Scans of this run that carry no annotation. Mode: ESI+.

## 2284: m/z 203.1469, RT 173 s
91.0556 : 100
86.1000 : 59
132.0462 : 59
130.0673 : 44
65.0427 : 29
69.0725 : 29
76.0412 : 29
157.0833 : 29
44.0485 : 15
72.0460 : 15
84.9601 : 15
111.0467 : 15
158.0677 : 15
122.9282 : 13

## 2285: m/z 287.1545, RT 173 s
86.0987 : 100
98.0623 : 60
55.9639 : 40
104.0604 : 40
69.0725 : 20
110.9889 : 20
146.0653 : 20
156.1055 : 20
178.0055 : 20
184.1648 : 20
187.0559 : 20
227.0282 : 20
175.0794 : 17
175.8464 : 17

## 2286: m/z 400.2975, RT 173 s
133.0639 : 100
87.0572 : 27
211.2140 : 20
173.0602 : 12
240.2400 : 12
111.1208 : 9
190.0878 : 9
268.2424 : 9
57.0733 : 6
74.0253 : 6
85.1027 : 6
88.0408 : 6
95.0889 : 6
116.0406 : 6

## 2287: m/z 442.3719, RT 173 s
442.3657 : 100
85.0288 : 56
95.0889 : 22
109.1019 : 22
133.0671 : 22
60.0859 : 11
83.0845 : 11
87.0572 : 11
97.1058 : 11
101.0518 : 11
119.1112 : 11
145.0480 : 11
147.1066 : 11
240.2313 : 11

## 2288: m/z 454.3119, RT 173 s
313.2900 : 100
44.0513 : 16
67.0563 : 6
71.0866 : 6
83.0871 : 6
111.1208 : 6
184.0828 : 6
257.2537 : 6
282.2849 : 6
442.3775 : 6
62.0650 : 3
95.0793 : 3
104.1077 : 3
108.0928 : 3

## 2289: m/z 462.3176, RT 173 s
44.0504 : 100
313.2875 : 80
341.0346 : 60
72.9351 : 40
73.0467 : 40
97.1030 : 40
147.0453 : 20
207.0396 : 20
232.2373 : 20
241.8394 : 20
308.3076 : 20
314.0666 : 20
332.7289 : 20
348.9096 : 20

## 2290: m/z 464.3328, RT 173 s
343.0281 : 100
464.3276 : 100
60.9353 : 50
73.0455 : 50
141.0443 : 50
158.9807 : 50
161.1000 : 50
177.1141 : 50
192.0985 : 50
249.7668 : 50
267.2788 : 50
275.0265 : 50
279.0099 : 50
322.2333 : 50

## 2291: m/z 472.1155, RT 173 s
155.0327 : 100
245.0715 : 80
140.0263 : 60
227.0536 : 60
324.0624 : 60
142.0358 : 40
170.0323 : 40
215.0569 : 40
228.0479 : 40
243.0538 : 40
134.1555 : 20
151.0584 : 20
174.0100 : 20
181.2224 : 20

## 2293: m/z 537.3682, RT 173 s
104.1092 : 100
184.0809 : 96
510.3809 : 91
282.0629 : 29
492.3661 : 29
416.0483 : 23
504.1201 : 23
86.1013 : 12
147.0674 : 12
281.0725 : 12
62.0550 : 6
129.8446 : 6
142.9517 : 6
148.0678 : 6

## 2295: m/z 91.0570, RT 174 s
65.0404 : 100
63.0252 : 67
91.0555 : 67
66.9953 : 33
85.1182 : 33
41.9330 : 29
43.9255 : 29
45.9852 : 29
46.9114 : 29
47.9197 : 29
49.9199 : 29
50.9639 : 29
52.8972 : 29
53.8944 : 29

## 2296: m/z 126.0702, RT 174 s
109.0461 : 100
126.0706 : 44
81.0488 : 26
56.0522 : 18
67.0344 : 18
83.0627 : 18
95.0272 : 18
43.0183 : 9
54.0368 : 9
58.0767 : 9
59.0640 : 9
63.0341 : 9
66.0370 : 9
69.0444 : 9

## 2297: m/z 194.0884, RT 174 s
91.0555 : 100
76.0424 : 10

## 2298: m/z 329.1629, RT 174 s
91.0555 : 100
98.9871 : 96
120.0855 : 81
136.0799 : 55
174.9975 : 19
45.0427 : 9
58.0681 : 9
103.0564 : 9
109.1062 : 9
113.9473 : 9
129.0929 : 9
130.1313 : 9
132.1721 : 9
140.8390 : 9

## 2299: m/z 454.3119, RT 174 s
313.2849 : 100
44.0504 : 16
257.2581 : 7
155.0134 : 5
184.0866 : 5
239.2498 : 5
57.0722 : 4
71.0877 : 4
85.1026 : 4
95.0861 : 4
98.9871 : 4
109.1033 : 4
123.1183 : 4
199.0239 : 4

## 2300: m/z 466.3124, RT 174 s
184.0751 : 100
325.2854 : 80
313.2973 : 33
44.0532 : 13
86.0973 : 13
103.0778 : 13
155.0134 : 13
47.0587 : 7
53.9976 : 7
69.0608 : 7
81.0703 : 7
83.0922 : 7
104.1134 : 7
116.9097 : 7

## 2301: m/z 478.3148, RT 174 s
337.2868 : 100
44.0504 : 32
163.0232 : 32
419.2764 : 24
86.1012 : 16
184.0808 : 16
263.2525 : 16
306.2873 : 16
325.2778 : 16
62.0616 : 8
69.0152 : 8
71.0771 : 8
78.0941 : 8
86.8684 : 8

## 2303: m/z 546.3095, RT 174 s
262.0613 : 100
546.3033 : 97
104.1091 : 74
508.3507 : 48
184.0770 : 31
367.3413 : 16
450.3136 : 16
490.3596 : 16
528.3088 : 16
55.9218 : 8
86.0791 : 8
121.9330 : 8
159.0994 : 8
182.0842 : 8

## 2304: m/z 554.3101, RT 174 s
104.1106 : 100
457.2170 : 15
518.2785 : 9
536.2851 : 9
184.0808 : 7
546.3066 : 7
177.0504 : 5
179.0438 : 5
242.0251 : 5
475.2383 : 5
495.2264 : 5
520.3666 : 5

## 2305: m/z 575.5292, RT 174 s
575.5211 : 100
262.0613 : 37
104.1091 : 15
184.0770 : 12
263.0542 : 10
265.2607 : 10
95.0861 : 7
135.1209 : 7
81.0753 : 5
93.0687 : 5
109.1004 : 5
121.1057 : 5
147.1236 : 5
149.1454 : 5

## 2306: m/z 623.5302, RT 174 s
623.5284 : 100
575.5312 : 14
91.0569 : 8
119.0897 : 8
575.3492 : 8
95.0888 : 6
201.1689 : 6
55.0571 : 4
57.0732 : 4
67.0585 : 4
79.0546 : 4
81.0715 : 4
93.0701 : 4
109.1062 : 4

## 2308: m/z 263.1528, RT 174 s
86.1012 : 100
61.0110 : 35
104.0561 : 35
56.0522 : 23
42.9787 : 12
57.9932 : 12
69.0736 : 12
87.9603 : 12
100.0245 : 12
102.1170 : 12
114.1004 : 12
121.1180 : 12
124.1152 : 12
132.1252 : 12

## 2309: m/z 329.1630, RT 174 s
120.0855 : 100
98.9871 : 47
136.0815 : 33
118.9670 : 11
266.1678 : 11
54.0224 : 6
57.0711 : 6
91.0542 : 6
94.0502 : 6
103.0578 : 6
114.0058 : 6
121.0732 : 6
123.0544 : 6
127.0683 : 6

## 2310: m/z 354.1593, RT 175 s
150.0633 : 100
152.0826 : 80
159.0959 : 80
130.0672 : 60
225.0989 : 60
249.1097 : 60
275.1360 : 60
98.9857 : 40
124.0777 : 40
134.0725 : 40
136.0782 : 40
158.0888 : 40
163.1093 : 40
267.1271 : 40

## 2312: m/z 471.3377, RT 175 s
184.0808 : 100
468.3243 : 50
104.1106 : 40
450.3136 : 17
285.2534 : 5
327.3010 : 4

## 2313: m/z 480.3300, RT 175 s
339.3030 : 100
44.0504 : 41
62.0616 : 12
308.3075 : 6
265.2629 : 4
155.0134 : 3

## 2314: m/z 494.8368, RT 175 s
184.0789 : 100
104.1091 : 91
339.3004 : 39
185.0833 : 13
105.1124 : 13
86.0973 : 10
477.3361 : 8
476.3295 : 6
125.0014 : 4

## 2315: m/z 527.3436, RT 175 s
184.0789 : 100
104.1091 : 87
495.3578 : 38
494.3480 : 29
105.1139 : 18
386.2918 : 18
476.3234 : 18
477.3269 : 18
510.3457 : 18
59.0737 : 12
60.0815 : 12
86.0986 : 12
311.2683 : 12
361.4314 : 12

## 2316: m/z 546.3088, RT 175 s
546.3033 : 100
262.0613 : 56
104.1106 : 13
184.0827 : 13
285.2558 : 13
498.4718 : 13
50.0720 : 7
84.9186 : 7
100.8710 : 7
175.1054 : 7
182.0956 : 7
202.9869 : 7
242.1410 : 7
275.9875 : 7

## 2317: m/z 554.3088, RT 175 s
104.1106 : 100
554.3113 : 28
457.2110 : 20
242.0251 : 12
340.0619 : 12
518.2817 : 12
546.3001 : 12
60.0804 : 8
240.1071 : 8
262.0613 : 8
446.0739 : 8
536.3014 : 8
42.9216 : 4
59.8997 : 4

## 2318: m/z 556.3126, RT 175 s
104.1077 : 100
556.3149 : 88
44.0513 : 38
415.3490 : 38
48.9958 : 25
457.2261 : 25
459.2266 : 25
520.2833 : 25
62.0627 : 13
117.8979 : 13
165.1835 : 13
169.9168 : 13
177.0448 : 13
179.0494 : 13

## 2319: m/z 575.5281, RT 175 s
575.5245 : 100
262.0568 : 28
265.2675 : 13
69.0701 : 10
83.0870 : 10
95.0861 : 10
121.1010 : 10
263.0701 : 10
105.1153 : 7
109.1018 : 7
137.1344 : 7
237.2260 : 7
264.0535 : 7
280.8533 : 7

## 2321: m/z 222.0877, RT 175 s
61.0122 : 100
56.0523 : 57
104.0576 : 43
110.0626 : 41
128.0764 : 24
98.9816 : 17
84.0494 : 13
102.0574 : 13
119.0791 : 13
133.0332 : 13
174.0842 : 13
45.0343 : 9
74.0254 : 9
100.0429 : 9

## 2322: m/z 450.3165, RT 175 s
136.0620 : 100
56.0523 : 67
86.0987 : 67
98.9830 : 67
174.0842 : 67
60.9946 : 33
66.0451 : 33
72.9771 : 33
92.0804 : 33
104.0548 : 33
107.8461 : 33
124.9984 : 33
140.8492 : 33
145.1733 : 33

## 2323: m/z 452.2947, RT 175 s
311.2637 : 100
121.1027 : 5
44.0495 : 4
95.0876 : 4
237.2263 : 4
57.0351 : 3
69.0725 : 3
81.0716 : 3
83.0884 : 3

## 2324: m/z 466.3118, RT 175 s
184.0811 : 100
311.2687 : 98
325.2883 : 72
44.0504 : 28
62.0595 : 17
104.1078 : 17
448.3004 : 17
59.9901 : 11
216.0701 : 11
50.0024 : 6
67.0368 : 6
69.0690 : 6
81.0716 : 6
84.0984 : 6

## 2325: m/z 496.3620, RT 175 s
184.0791 : 100
104.1107 : 76
496.3598 : 56
478.3535 : 10
86.0987 : 4

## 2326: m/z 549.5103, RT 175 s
496.3536 : 100
184.0811 : 90
104.1107 : 54
478.3474 : 42
549.5048 : 8
313.2828 : 4

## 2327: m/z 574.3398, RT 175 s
574.3424 : 100
262.0616 : 74
104.1093 : 30
549.5114 : 16
86.0961 : 8
264.0652 : 8
556.3023 : 8
71.0760 : 4
109.1078 : 4
111.1031 : 4
145.0311 : 4
146.8171 : 4
169.8108 : 4
182.0996 : 4

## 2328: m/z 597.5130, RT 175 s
574.3593 : 100
104.1093 : 50
262.0616 : 50
311.2811 : 50
313.2878 : 50
361.1033 : 50
40.9775 : 25
56.0165 : 25
67.0586 : 25
83.0846 : 25
93.0715 : 25
95.0876 : 25
105.0722 : 25
129.1362 : 25

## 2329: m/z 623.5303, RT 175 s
623.5221 : 100
121.1043 : 14
239.2436 : 14
81.0729 : 10
597.5146 : 10
93.0688 : 7
95.0903 : 7
107.0871 : 7
117.0709 : 7
135.1194 : 7
136.0653 : 7
184.0906 : 7
201.1751 : 7
313.2952 : 7

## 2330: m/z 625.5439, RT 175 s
625.5380 : 100
623.5221 : 35
339.3060 : 24
79.0484 : 9
93.0729 : 9
95.0876 : 9
107.0856 : 9
119.0883 : 9
599.8391 : 9
50.0611 : 5
57.0712 : 5
67.0540 : 5
71.0902 : 5
81.0653 : 5

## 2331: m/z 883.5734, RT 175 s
625.5170 : 100
623.5186 : 100
883.5681 : 60
265.7052 : 40
311.2488 : 40
339.3112 : 40
387.2292 : 40
150.8133 : 20
162.9911 : 20
174.8899 : 20
187.1445 : 20
211.2223 : 20
213.1754 : 20
264.7302 : 20

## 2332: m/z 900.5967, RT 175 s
623.5396 : 100
326.3893 : 12
639.5773 : 12
864.6215 : 12
883.5555 : 12
163.8570 : 6
166.1823 : 6
167.0131 : 6
203.1834 : 6
204.9763 : 6
206.8639 : 6
225.9561 : 6
226.9247 : 6
254.2176 : 6

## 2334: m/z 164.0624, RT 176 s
119.0377 : 100
121.0594 : 32
92.0305 : 21
94.0407 : 21
96.0603 : 21
147.0317 : 21
164.0604 : 21
65.0541 : 11
68.0253 : 11
83.0602 : 11
84.9161 : 11
122.0387 : 11
131.1402 : 11
137.0490 : 11

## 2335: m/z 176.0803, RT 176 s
74.9338 : 100
61.0122 : 67
84.0442 : 67
119.0407 : 67
121.0517 : 67
133.0527 : 67
45.0353 : 33
54.0369 : 33
58.9972 : 33
69.0223 : 33
76.0082 : 33
76.9348 : 33
81.0577 : 33
87.0022 : 33

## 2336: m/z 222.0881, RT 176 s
61.0111 : 100
56.0502 : 89
104.0548 : 47
110.0641 : 41
84.0442 : 26
174.0805 : 24
128.0748 : 23
133.0381 : 20
102.0560 : 15
74.0266 : 15
130.0529 : 11
87.0297 : 10
45.0324 : 9
55.0186 : 4

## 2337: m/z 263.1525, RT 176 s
104.0576 : 100
56.0491 : 72
61.0100 : 63
86.1000 : 52
74.0628 : 16
84.0442 : 16
110.0626 : 16
132.1044 : 16
133.0348 : 16
232.0961 : 16
233.1035 : 16
57.9740 : 8
74.8730 : 8
87.0415 : 8

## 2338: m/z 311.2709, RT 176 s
57.0733 : 100
104.0505 : 50
168.0718 : 50
223.9873 : 50
41.0369 : 25
66.9033 : 25
67.0540 : 25
69.0632 : 25
81.0742 : 25
93.0770 : 25
103.9086 : 25
109.1064 : 25
115.9817 : 25
121.8974 : 25

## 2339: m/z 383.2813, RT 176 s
294.2170 : 100
356.2671 : 100
147.0829 : 75
227.2169 : 75
276.2143 : 75
130.0529 : 50
142.0560 : 50
210.1860 : 50
285.0924 : 50
339.2387 : 50
55.9440 : 25
65.0110 : 25
81.9675 : 25
83.0884 : 25

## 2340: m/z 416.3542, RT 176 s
85.0314 : 100
416.3554 : 80
71.0878 : 15
136.0636 : 15
145.0548 : 15
339.2672 : 15
60.0805 : 10
111.0512 : 10
129.0628 : 10
163.1580 : 10
57.0701 : 5
83.0884 : 5
86.0896 : 5
95.0862 : 5

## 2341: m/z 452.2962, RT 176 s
311.2711 : 100
44.0514 : 13
280.2769 : 7
416.3496 : 6
121.1074 : 4
237.2328 : 4

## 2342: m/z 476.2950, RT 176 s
433.2474 : 100
311.2737 : 50
415.2435 : 20
120.9713 : 13
134.9120 : 13
195.0138 : 13
275.1246 : 13
313.2728 : 13
351.7376 : 13
45.0353 : 7
81.9191 : 7
123.1154 : 7
136.0685 : 7
146.0025 : 7

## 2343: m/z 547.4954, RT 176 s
547.4905 : 100
433.2503 : 27
57.0754 : 9
67.0563 : 9
71.0890 : 9
79.0446 : 9
81.0742 : 9
83.0884 : 9
93.0783 : 9
95.0917 : 9
97.1031 : 9
136.9635 : 9
152.0689 : 9
237.2436 : 9

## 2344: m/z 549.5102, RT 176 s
549.5081 : 100
97.1031 : 17
547.5003 : 17
95.0862 : 10
237.2328 : 10
67.0586 : 7
83.0871 : 7
109.1049 : 7
123.1185 : 7
135.1243 : 7
219.2174 : 7
239.2327 : 7
316.8025 : 7
489.1597 : 7

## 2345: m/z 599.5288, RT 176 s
599.5225 : 100
549.5015 : 77
313.2878 : 62
95.0890 : 21
121.0996 : 21
239.2523 : 21
362.0921 : 21
40.0606 : 10
67.0575 : 10
79.0509 : 10
83.8936 : 10
91.0543 : 10
95.8896 : 10
125.1336 : 10

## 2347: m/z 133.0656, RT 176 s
74.9338 : 100
61.0418 : 25
91.0865 : 25
106.0411 : 25
41.0603 : 21
43.0046 : 21
44.0663 : 21
44.9919 : 21
49.9438 : 21
57.8980 : 21
63.0621 : 21
63.9221 : 21
64.0267 : 21
70.0360 : 21

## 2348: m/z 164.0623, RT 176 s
119.0377 : 100
92.0265 : 49
121.0548 : 35
147.0318 : 26
94.0421 : 21
69.0469 : 15
164.0658 : 15
68.0242 : 10
96.0603 : 10
42.0332 : 5
45.0353 : 5
74.9314 : 5
84.0262 : 5
122.0402 : 5

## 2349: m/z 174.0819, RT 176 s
110.0671 : 100
74.9314 : 60
146.0637 : 60
55.0197 : 40
56.0502 : 40
74.0242 : 40
119.0407 : 40
174.0843 : 40
68.0543 : 20
80.0587 : 20
84.0455 : 20
86.0714 : 20
104.0362 : 20
128.0493 : 20

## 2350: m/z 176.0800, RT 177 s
70.0666 : 100
61.0111 : 67
74.9362 : 67
44.0159 : 33
45.0343 : 33
56.0491 : 33
58.9874 : 33
76.9299 : 33
81.0489 : 33
85.0185 : 33
124.0105 : 33
130.0626 : 33
131.0614 : 33
40.9119 : 29

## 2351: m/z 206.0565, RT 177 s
58.9982 : 100
100.0261 : 75
86.0075 : 60
43.0184 : 45
86.9930 : 45
57.0330 : 30
70.9966 : 30
114.0405 : 30
142.0409 : 30
146.0298 : 30
46.0081 : 15
49.0707 : 15
54.0338 : 15
67.0391 : 15

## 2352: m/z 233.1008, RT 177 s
146.0620 : 100
159.0996 : 91
130.0674 : 73
132.0883 : 68
144.0833 : 68
170.0673 : 68
142.0727 : 55
188.0743 : 41
115.0512 : 27
118.0736 : 27
169.0736 : 27
40.9433 : 14
57.0362 : 14
59.0047 : 14

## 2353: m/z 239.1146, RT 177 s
86.0961 : 100
44.0495 : 31
98.9775 : 31
109.0492 : 31
144.0816 : 31
49.0411 : 15
53.0374 : 15
72.0449 : 15
79.0572 : 15
81.0489 : 15
90.9792 : 15
132.0527 : 15
157.0746 : 15
158.8179 : 15

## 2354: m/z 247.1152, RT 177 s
159.0943 : 100
188.0820 : 88
146.0620 : 84
136.0719 : 59
130.0674 : 44
132.0834 : 29
142.0727 : 29
149.0289 : 29
170.0618 : 29
41.9603 : 15
43.0064 : 15
43.9889 : 15
86.1014 : 15
112.0234 : 15

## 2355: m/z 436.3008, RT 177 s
44.0542 : 100
53.9326 : 100
85.1040 : 100
130.0642 : 100
257.2246 : 100
376.2571 : 100
380.7878 : 100
436.3009 : 100
281.1317 : 86
282.2214 : 86
286.0710 : 86
286.9440 : 86
288.9878 : 86
291.9314 : 86

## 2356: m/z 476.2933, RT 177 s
433.2387 : 100
149.0786 : 13
313.2828 : 13
415.2436 : 13
51.0664 : 6
113.8965 : 6
136.0636 : 6
146.0009 : 6
147.0710 : 6
164.0010 : 6
177.1105 : 6
182.9730 : 6
194.9942 : 6
238.0300 : 6

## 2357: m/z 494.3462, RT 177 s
184.0792 : 100
104.1107 : 82
494.3425 : 46
476.3271 : 13
86.0987 : 7
311.2638 : 6

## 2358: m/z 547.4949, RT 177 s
184.0811 : 100
494.3393 : 63
547.4971 : 31
104.1107 : 19
476.3363 : 16
83.0859 : 5
95.0876 : 5
97.1045 : 5
137.1329 : 5
151.1483 : 5
214.9890 : 5
219.2133 : 5
237.2285 : 5

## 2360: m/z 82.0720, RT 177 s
41.0225 : 100
54.0369 : 50
66.8896 : 50
74.0967 : 50
43.9227 : 43
44.9730 : 43
48.0687 : 43
53.0384 : 43
55.8904 : 43
59.9716 : 43
60.9650 : 43
62.9372 : 43
70.9138 : 43
72.9207 : 43

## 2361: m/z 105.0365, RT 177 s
77.0446 : 100
51.0262 : 67
49.9538 : 33
53.0282 : 33
71.9102 : 33
40.0535 : 29
41.9258 : 29
42.9180 : 29
44.0486 : 29
45.0381 : 29
49.0087 : 29
51.9216 : 29
53.9884 : 29
56.9417 : 29

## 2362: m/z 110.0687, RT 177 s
82.0718 : 100
54.0431 : 52
58.0746 : 11
52.0290 : 7

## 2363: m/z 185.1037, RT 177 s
110.0686 : 100
82.0718 : 35
58.0703 : 5

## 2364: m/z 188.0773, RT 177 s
110.0671 : 100
82.0706 : 30
58.0714 : 6
54.0431 : 4

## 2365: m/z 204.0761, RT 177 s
86.0987 : 100
95.0876 : 100
96.0479 : 100
102.9710 : 100
138.0611 : 100
52.9136 : 50
61.0100 : 50
66.9298 : 50
81.0337 : 50
98.0596 : 50
101.0223 : 50
117.0725 : 50
125.8972 : 50
126.0534 : 50

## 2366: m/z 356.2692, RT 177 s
152.0741 : 100
130.0690 : 67
131.0694 : 67
150.0583 : 67
275.1340 : 67
276.2190 : 67
47.9801 : 33
59.0317 : 33
88.8722 : 33
89.9193 : 33
98.0373 : 33
99.0082 : 33
102.9196 : 33
123.1185 : 33

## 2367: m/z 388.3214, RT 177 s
85.0289 : 100
129.0580 : 39
57.0712 : 16
101.0632 : 16
111.0468 : 16
136.0702 : 16
60.0837 : 8
71.0843 : 8
72.0843 : 8
89.0592 : 8
126.9417 : 8
133.0867 : 8
145.0549 : 8
147.0744 : 8

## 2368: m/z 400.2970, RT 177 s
133.0656 : 100
211.2122 : 36
85.0302 : 24
87.0586 : 24
111.1179 : 24
173.0585 : 24
388.3307 : 24
60.0837 : 12
71.0878 : 12
74.0229 : 12
81.0716 : 12
101.0660 : 12
101.9723 : 12
120.0780 : 12

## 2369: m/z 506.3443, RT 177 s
44.0495 : 100
104.1122 : 100
365.3245 : 100
184.0792 : 67
242.0691 : 67
445.2201 : 67
62.0606 : 33
86.1001 : 33
123.0141 : 33
133.0608 : 33
138.0148 : 33
142.8242 : 33
151.0499 : 33
157.0253 : 33

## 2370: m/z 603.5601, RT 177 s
603.5555 : 100
265.2702 : 19
470.9807 : 19
52.0766 : 10
69.0702 : 10
81.0679 : 10
105.9644 : 10
107.0435 : 10
111.1194 : 10
128.8346 : 10
189.9446 : 10
286.7583 : 10
300.2695 : 10
331.2108 : 10

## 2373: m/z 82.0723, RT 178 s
41.0234 : 100
52.0300 : 100
54.0462 : 100
42.0414 : 50
40.0206 : 43
46.0386 : 43
47.0762 : 43
49.9756 : 43
50.9901 : 43
53.0640 : 43
55.0374 : 43
55.9829 : 43
57.0330 : 43
59.9303 : 43

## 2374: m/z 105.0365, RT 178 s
77.0397 : 100
51.0233 : 38
43.0203 : 10
44.0187 : 10
53.0436 : 10
59.0739 : 10
75.9396 : 10
95.0506 : 10
45.0362 : 8
45.9862 : 8
46.9345 : 8
47.9675 : 8
51.9976 : 8
54.0690 : 8

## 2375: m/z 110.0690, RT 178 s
82.0719 : 100
54.0431 : 49
58.0714 : 13
52.0300 : 6

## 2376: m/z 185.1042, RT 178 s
110.0686 : 100
82.0732 : 41
58.0714 : 4

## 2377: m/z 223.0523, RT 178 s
110.0701 : 100
82.0719 : 15
58.0714 : 7

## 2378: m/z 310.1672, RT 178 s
101.0633 : 100
254.1483 : 100
42.0023 : 50
70.0278 : 50
125.0598 : 50
129.0980 : 50
134.0630 : 50
135.9768 : 50
149.0221 : 50
152.0430 : 50
155.0662 : 50
158.9934 : 50
163.1078 : 50
167.0949 : 50

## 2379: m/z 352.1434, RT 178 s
352.1439 : 100
140.0781 : 67
288.1165 : 67
334.1254 : 67
101.9738 : 33
146.0689 : 33
148.0697 : 33
160.8541 : 33
169.0736 : 33
218.1078 : 33
229.9793 : 33
232.1113 : 33
255.8112 : 33
269.9187 : 33

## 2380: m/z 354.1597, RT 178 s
150.0601 : 100
152.0759 : 95
225.0972 : 67
130.0674 : 63
281.1365 : 58
275.1295 : 56
293.1358 : 43
163.0917 : 41
267.1253 : 36
207.0824 : 33
249.1101 : 27
292.1525 : 23
181.1054 : 18
280.1288 : 17

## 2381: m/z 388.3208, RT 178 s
129.0580 : 100
85.0302 : 32
150.0618 : 20
275.1248 : 20
101.0661 : 15
111.0468 : 15
281.1412 : 15
293.1478 : 15
130.0706 : 10
152.0777 : 10
207.0864 : 10
225.1036 : 10
263.1253 : 10
292.1525 : 10

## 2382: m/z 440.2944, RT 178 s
299.2745 : 100
44.0495 : 80
184.0831 : 80
129.0660 : 40
207.8212 : 40
388.3170 : 40
42.0688 : 20
57.0691 : 20
72.0509 : 20
73.0660 : 20
80.8832 : 20
96.9218 : 20
120.0611 : 20
124.9734 : 20

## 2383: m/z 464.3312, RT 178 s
242.8767 : 100
343.0390 : 100
44.0495 : 50
128.9575 : 50
157.0113 : 50
178.0826 : 50
184.0735 : 50
243.2207 : 50
248.0001 : 50
259.2958 : 50
274.9011 : 50
299.2623 : 50
312.9622 : 50
347.9474 : 50

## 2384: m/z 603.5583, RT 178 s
603.5557 : 100
46.0358 : 14
55.0343 : 14
86.0975 : 14
184.0793 : 14
224.1957 : 14
265.2726 : 14
269.1020 : 14
282.9019 : 14
287.9925 : 14
304.7648 : 14
315.6930 : 14
335.3493 : 14
343.0416 : 14

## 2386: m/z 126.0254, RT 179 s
109.0463 : 100
81.0464 : 50
86.9550 : 50
91.9537 : 50
93.9590 : 50
41.0162 : 43
45.0457 : 43
46.0072 : 43
51.9591 : 43
54.9009 : 43
56.0544 : 43
59.0620 : 43
64.9737 : 43
65.9481 : 43

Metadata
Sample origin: Homo sapiens
Acquired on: ABI Sciex 6600 TripleTOF
Sample: strain: MCF-7; genotype: wild type; material: breast cancer cells; chromatography: Reversed phase; ACQUITY UPLC BEH Amide (100 x 2.1mm,1.7um)
Study: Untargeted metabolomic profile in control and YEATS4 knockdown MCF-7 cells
